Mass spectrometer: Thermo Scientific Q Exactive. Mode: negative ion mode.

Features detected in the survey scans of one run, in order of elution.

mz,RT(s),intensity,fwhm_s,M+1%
108.021,690,1.2e5,8,-
108.029,690,9.3e4,13,-
182.009,690,7.7e4,7,-
292.033,690,7.6e4,15,-
134.061,690,7.5e4,13,-
398.123,690,7.5e4,13,-
201.113,690,7.4e4,7,-
263.016,690,7.3e4,6,-
182.057,690,6.2e4,7,-
183.974,690,5.5e4,8,-
125.035,690,4.9e4,18,-
136.007,690,4.8e4,6,-
432.083,690,4.8e4,7,-
294.029,690,4.7e4,7,-
336.134,690,4.7e4,7,-
173.081,690,4.6e4,8,-
153.067,690,4.2e4,8,-
202.048,691,2.4e5,15,-
313.119,691,1.2e5,8,-
103.003,691,1.1e5,44,-
393.086,691,9.5e4,11,-
247.990,691,8.4e4,21,-
379.091,691,4.9e4,15,-
560.164,691,4.5e4,7,-
198.052,691,4.1e4,11,-
214.833,692,3.7e5,13,-
215.837,692,2.7e5,38,-
232.050,692,2.2e5,20,-
281.107,692,2.0e5,14,-
190.039,692,1.8e5,15,-
233.150,692,1.7e5,10,-
223.798,692,1.3e5,13,-
216.830,692,1.2e5,13,-
95.980,692,1.0e5,28,-
289.108,692,8.8e4,11,-
225.795,692,8.0e4,13,-
100.933,692,7.1e4,11,-
164.035,692,6.4e4,31,-
415.067,692,6.2e4,7,-
349.091,692,6.1e4,10,-
